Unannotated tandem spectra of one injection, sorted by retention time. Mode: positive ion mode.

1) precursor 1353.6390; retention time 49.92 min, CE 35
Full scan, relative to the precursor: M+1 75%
```
514.266=592
640.672=545
703.563=467
735.571=358
873.336=872
884.630=672
909.219=930
943.504=496
946.544=288
952.622=438
960.598=802
962.270=290
972.641=374
999.664=504
1012.531=536
1035.843=615
1038.488=336
1095.841=685
1110.338=999
1125.808=377
1138.884=717
1148.617=398
1154.709=814
1189.246=536
1206.193=536
1208.528=909
1241.579=741
1262.815=392
1264.478=308
1277.827=646
1318.827=949
1319.825=329
1330.801=751
1333.748=382
1334.926=372
1337.000=319
```

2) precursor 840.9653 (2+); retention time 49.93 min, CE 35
```
605.972=119
662.384=255
663.016=199
669.528=62
704.791=30
705.504=31
710.093=34
719.170=999
725.754=27
728.118=342
729.048=21
761.618=39
766.539=40
775.417=387
776.028=370
1111.577=35
1112.590=25
1210.550=20
1224.618=24
1337.694=90
1338.713=58
1436.672=76
1437.759=75
```

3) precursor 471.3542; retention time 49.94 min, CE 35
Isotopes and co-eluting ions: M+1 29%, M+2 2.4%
```
199.065=63
227.071=433
245.124=666
295.224=188
340.107=999
425.382=92
453.192=217
```

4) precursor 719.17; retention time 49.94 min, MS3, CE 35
```
536.216=21
596.916=45
605.951=274
648.590=38
653.668=50
662.461=999
669.517=75
704.856=44
705.468=71
```

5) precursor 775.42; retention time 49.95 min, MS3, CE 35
```
603.859=21
605.800=91
653.277=29
662.301=526
663.021=34
669.393=26
693.881=22
704.909=45
709.891=110
715.737=24
718.898=999
721.481=30
726.029=100
752.827=24
761.517=78
```

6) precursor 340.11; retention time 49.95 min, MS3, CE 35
```
227.100=999
295.214=518
```

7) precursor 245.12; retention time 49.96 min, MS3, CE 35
```
86.016=999
109.927=30
131.974=41
199.132=666
227.128=430
```

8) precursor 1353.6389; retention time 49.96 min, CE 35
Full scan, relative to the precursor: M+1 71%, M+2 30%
```
484.385=226
534.584=170
545.243=435
626.388=198
650.442=273
700.344=537
749.268=155
795.794=163
834.159=296
848.841=224
887.530=290
962.592=790
988.719=232
999.987=163
1005.750=205
1048.831=153
1057.786=268
1074.709=308
1090.834=406
1110.109=314
1120.118=238
1126.507=240
1140.648=131
1154.578=243
1186.684=182
1188.439=442
1221.718=123
1240.388=308
1285.080=215
1308.572=278
1314.820=466
1317.036=347
1318.429=999
1330.560=233
1335.353=541
1335.986=125
```

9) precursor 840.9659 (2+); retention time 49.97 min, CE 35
```
605.884=143
612.970=32
662.524=377
669.507=97
705.112=50
709.775=22
710.420=21
719.056=999
726.171=30
728.076=287
761.630=61
766.611=39
775.556=623
1111.505=41
1112.653=22
1210.623=35
1211.721=21
1224.557=33
1337.626=134
1338.732=40
1436.814=99
1437.846=42
1454.834=21
```

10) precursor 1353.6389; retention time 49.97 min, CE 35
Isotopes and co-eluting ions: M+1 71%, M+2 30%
```
566.486=169
728.387=295
908.791=379
909.546=302
938.573=207
1016.369=131
1042.170=127
1048.576=148
1081.045=349
1082.795=161
1110.493=244
1115.658=178
1164.911=180
1174.322=321
1178.127=199
1180.741=208
1195.778=119
1206.616=118
1209.865=185
1218.111=152
1222.301=162
1223.563=295
1239.514=366
1259.642=167
1265.788=198
1285.698=175
1289.585=370
1290.202=568
1296.551=398
1314.822=349
1318.707=171
1326.911=182
1328.208=448
1331.918=231
1333.526=999
1336.029=179
```

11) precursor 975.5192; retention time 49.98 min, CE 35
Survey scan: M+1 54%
```
543.523=100
571.190=114
617.294=242
691.438=107
697.442=175
713.753=113
726.390=215
729.997=208
758.553=134
759.191=121
768.311=128
771.438=120
775.976=107
811.379=163
813.166=118
832.872=159
833.679=206
843.820=219
844.985=100
860.532=123
862.705=271
884.486=192
891.887=139
893.213=195
901.373=477
907.069=296
909.852=231
919.423=129
924.664=301
933.086=105
938.063=103
947.876=167
948.619=154
956.957=999
957.682=199
961.115=197
```

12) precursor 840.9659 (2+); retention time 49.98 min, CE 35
```
606.015=137
648.358=23
662.318=267
662.943=235
669.571=82
705.022=35
709.776=23
710.557=40
719.075=999
719.912=124
726.063=40
727.872=179
728.478=257
761.619=45
762.423=26
766.716=37
775.627=818
776.481=83
1111.595=31
1210.562=27
1211.587=22
1224.578=33
1337.671=88
1338.736=56
1339.851=26
1436.686=66
1437.739=54
1438.797=31
```

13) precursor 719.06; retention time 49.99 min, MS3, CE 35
```
597.045=61
602.343=31
603.874=31
605.830=168
606.537=34
613.053=42
648.451=50
653.252=82
662.306=999
662.973=250
664.275=27
669.387=49
669.997=26
696.208=27
704.823=74
705.435=23
```

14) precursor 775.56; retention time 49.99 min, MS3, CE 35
```
605.775=39
607.460=24
646.568=21
648.357=21
662.317=364
662.936=29
669.490=82
696.286=24
705.122=89
710.058=138
715.404=35
717.077=36
718.839=999
719.561=179
722.126=20
725.981=160
726.626=24
761.474=64
766.378=21
```

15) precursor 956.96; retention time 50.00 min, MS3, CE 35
```
331.442=764
367.213=622
882.739=999
```

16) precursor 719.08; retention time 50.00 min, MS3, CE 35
```
556.292=32
596.898=25
605.769=198
606.450=64
613.090=57
653.459=78
662.461=999
669.432=46
704.752=75
```

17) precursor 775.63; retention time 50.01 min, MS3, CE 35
```
605.790=46
653.489=42
662.394=329
669.468=31
704.850=34
710.072=114
715.423=25
718.963=999
720.258=31
722.385=34
761.652=123
```

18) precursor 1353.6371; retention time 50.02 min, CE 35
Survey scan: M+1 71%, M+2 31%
```
561.340=208
656.110=387
694.662=299
717.449=316
823.395=154
851.558=156
852.985=203
873.408=177
876.319=260
909.054=999
909.753=466
928.415=191
1008.482=375
1021.625=322
1040.505=415
1048.767=281
1050.254=179
1133.690=202
1154.772=226
1180.638=154
1188.576=159
1191.227=270
1223.622=257
1256.650=321
1280.189=167
1310.390=848
1319.021=756
1320.213=571
1325.063=359
1328.010=554
1328.934=427
1333.849=449
1334.714=179
1335.739=276
1336.693=287
1337.295=186
```

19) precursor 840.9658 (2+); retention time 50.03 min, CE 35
```
556.443=20
605.981=133
662.495=430
669.480=102
705.083=43
709.979=36
719.050=999
725.851=27
728.057=315
761.634=53
766.620=55
775.529=700
1111.491=46
1210.672=32
1224.630=32
1337.665=99
1338.699=55
1436.729=81
1437.824=49
```

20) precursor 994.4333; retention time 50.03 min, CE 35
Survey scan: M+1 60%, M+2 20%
```
296.040=26
335.362=21
351.064=39
399.275=29
461.059=23
468.131=44
498.285=21
544.597=28
560.136=74
562.342=24
588.463=28
606.190=105
624.812=30
653.500=34
661.508=21
676.393=26
716.868=39
730.479=50
732.058=23
777.760=24
780.322=22
786.366=32
790.289=26
818.723=83
863.993=45
893.548=20
904.642=33
928.663=33
948.579=35
958.389=117
959.041=47
976.382=999
977.352=37
```

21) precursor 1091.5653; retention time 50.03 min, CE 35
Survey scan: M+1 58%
```
506.438=127
614.037=369
627.932=380
666.298=121
719.265=163
727.195=69
768.654=235
814.554=160
820.649=148
828.355=171
849.309=410
945.369=118
960.576=432
1029.108=120
1056.602=170
1061.728=93
1073.333=999
```

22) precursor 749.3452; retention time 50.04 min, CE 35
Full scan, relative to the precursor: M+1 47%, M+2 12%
```
335.973=36
369.189=56
373.288=72
386.346=91
399.673=23
414.057=272
414.672=58
424.879=35
471.448=49
486.114=23
493.777=29
501.179=29
522.424=33
555.226=61
568.482=48
572.311=303
582.527=22
593.289=30
599.670=43
600.293=999
601.559=25
602.425=38
617.349=64
634.570=154
677.659=40
717.097=30
731.252=252
```

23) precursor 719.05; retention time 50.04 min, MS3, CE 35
```
556.299=47
605.866=267
612.781=52
648.492=45
653.557=90
662.454=999
669.000=37
670.000=36
704.799=73
705.459=46
```

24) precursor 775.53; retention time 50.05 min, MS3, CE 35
```
552.592=32
596.920=27
606.064=31
607.551=35
612.893=21
613.876=24
648.732=28
653.506=53
662.428=302
663.124=72
669.948=33
705.040=34
709.831=122
718.945=999
725.779=40
761.176=62
761.811=26
```

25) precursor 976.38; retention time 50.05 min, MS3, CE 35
```
326.505=58
356.211=63
384.302=42
425.345=90
431.271=43
434.079=72
460.344=41
499.359=74
517.547=40
524.272=46
527.519=49
542.488=56
544.261=141
560.361=192
562.629=83
563.847=39
568.365=92
588.235=999
605.213=233
606.375=72
631.214=62
633.430=124
667.349=43
713.893=40
722.503=41
740.191=46
768.431=740
813.428=41
830.134=48
877.802=105
887.883=43
902.444=39
930.591=181
932.333=43
948.503=463
958.535=254
```

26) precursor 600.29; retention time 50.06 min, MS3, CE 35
```
345.310=922
441.242=286
471.339=522
501.212=539
555.619=649
556.361=999
572.540=949
582.554=232
```

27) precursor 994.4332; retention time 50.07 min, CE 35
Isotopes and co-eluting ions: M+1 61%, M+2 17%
```
562.491=22
588.234=77
606.181=73
623.240=49
786.426=40
790.347=22
948.480=23
958.319=32
966.558=28
976.479=999
```

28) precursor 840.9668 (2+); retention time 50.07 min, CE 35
```
578.393=22
605.980=96
612.837=24
629.332=26
662.529=475
669.288=68
669.982=20
704.690=23
709.864=31
719.064=999
726.536=22
728.066=349
761.339=43
762.145=27
766.506=35
775.577=687
823.242=28
1111.414=27
1112.558=21
1210.596=28
1224.582=36
1337.714=87
1338.700=47
1436.767=88
1437.809=56
1454.658=21
```

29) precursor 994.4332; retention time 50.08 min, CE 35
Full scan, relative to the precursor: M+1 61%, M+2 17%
```
402.113=28
544.835=34
560.289=23
561.407=40
562.389=38
578.292=46
588.234=37
589.352=62
605.366=35
606.252=93
607.286=105
623.265=61
624.363=31
730.366=31
733.496=22
786.308=78
863.553=33
878.400=41
879.453=23
920.456=28
929.389=29
930.236=28
931.371=28
932.762=29
933.385=24
948.553=34
949.361=42
950.895=38
958.327=65
959.362=98
960.431=38
966.542=36
967.777=47
976.418=703
977.479=999
978.394=26
```

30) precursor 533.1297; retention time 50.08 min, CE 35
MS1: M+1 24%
```
271.051=999
313.195=21
515.342=24
```

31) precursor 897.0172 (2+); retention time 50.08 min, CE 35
```
538.213=22
614.212=37
632.349=55
668.920=25
709.312=24
716.348=20
717.626=50
718.362=373
719.532=28
725.391=234
727.435=33
731.345=55
760.330=35
761.035=35
765.940=44
774.851=999
782.024=48
809.091=21
817.499=21
822.402=60
831.442=698
834.714=21
872.570=27
873.949=20
878.888=67
945.569=25
947.286=21
1044.983=22
1049.081=25
1223.705=51
1336.956=34
1435.834=23
1449.813=140
1548.831=62
```

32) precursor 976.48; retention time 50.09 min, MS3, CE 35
```
273.233=70
299.121=39
301.209=55
336.090=41
383.267=32
451.133=47
459.067=44
460.293=43
461.610=82
471.527=33
489.237=68
542.338=185
544.373=272
560.284=234
571.187=45
588.397=999
605.256=132
606.334=59
714.448=74
727.447=35
730.406=73
740.346=37
751.364=75
768.416=218
796.590=82
813.378=486
847.272=45
849.641=70
859.177=39
875.022=65
930.430=533
931.608=124
932.598=38
948.517=870
958.440=198
959.551=92
```

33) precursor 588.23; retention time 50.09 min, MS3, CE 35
```
261.889=62
272.711=153
301.244=243
326.007=139
377.834=107
474.797=204
482.409=178
485.351=176
505.565=196
524.277=100
542.298=999
560.389=327
570.129=280
```

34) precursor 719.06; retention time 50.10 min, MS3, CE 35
```
556.454=30
596.956=31
602.204=21
605.871=159
613.059=74
639.531=45
648.239=27
653.335=27
662.420=999
669.429=68
701.363=43
704.866=116
705.610=46
```

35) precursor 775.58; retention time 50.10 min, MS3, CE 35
```
340.468=27
350.307=29
439.335=24
605.767=67
653.409=76
660.387=36
662.368=435
663.167=28
664.105=20
669.462=33
670.274=70
705.230=29
709.722=88
710.492=47
712.573=22
717.488=27
718.776=999
719.461=181
722.392=78
725.852=87
752.488=29
761.603=79
766.501=24
```

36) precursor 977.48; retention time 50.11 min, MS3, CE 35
```
314.300=77
348.183=84
374.274=114
384.568=115
403.334=108
426.107=106
461.523=51
505.081=74
515.250=83
538.123=46
543.336=79
544.492=205
545.358=167
560.530=173
561.439=253
570.815=85
588.399=979
589.451=979
605.315=252
606.461=260
653.013=44
657.920=155
667.453=64
671.647=93
715.525=88
731.418=124
751.494=68
752.409=48
768.520=225
769.359=323
845.554=57
920.023=79
931.509=681
933.542=70
949.272=999
959.397=741
```

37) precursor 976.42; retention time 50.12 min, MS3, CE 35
```
300.029=31
384.399=36
397.197=26
425.349=24
426.451=24
452.853=24
461.349=36
470.074=64
516.289=35
542.381=93
544.301=128
560.415=164
570.314=57
588.342=999
605.282=193
606.459=27
631.271=27
667.214=43
684.303=45
686.343=25
714.305=88
730.356=46
742.528=24
759.313=22
768.347=324
813.263=37
833.098=28
859.677=36
865.493=28
877.482=40
893.389=35
930.311=170
933.450=29
948.332=183
958.171=97
958.773=83
```

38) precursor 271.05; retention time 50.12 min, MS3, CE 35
```
145.084=90
148.911=379
152.928=497
159.031=105
165.035=20
168.992=22
172.953=38
187.127=35
196.960=41
203.066=34
215.145=999
225.075=141
229.106=83
243.137=440
253.192=317
```

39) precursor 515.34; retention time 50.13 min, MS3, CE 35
```
223.990=52
271.165=491
295.191=750
337.257=676
349.291=119
353.196=293
361.358=170
379.102=825
396.818=38
415.296=252
460.972=31
479.256=38
483.415=23
487.417=51
497.355=999
```

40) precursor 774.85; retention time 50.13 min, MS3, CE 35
```
345.377=30
462.333=26
489.215=28
535.017=33
546.677=21
556.100=26
557.461=38
602.360=106
603.479=33
606.226=53
637.037=27
639.457=43
648.406=28
651.321=49
652.815=81
659.926=85
661.896=407
665.486=26
668.788=113
693.711=30
695.170=24
701.054=49
704.506=104
709.373=67
715.643=33
716.309=109
718.438=999
719.522=51
721.405=141
725.332=194
743.242=44
756.641=29
760.930=123
```

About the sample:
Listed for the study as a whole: food metagenome, blank sample
MS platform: LTQ-FT (Thermo Fisher Scientific)
Sample: food: Natto; organism: food metagenome
Project: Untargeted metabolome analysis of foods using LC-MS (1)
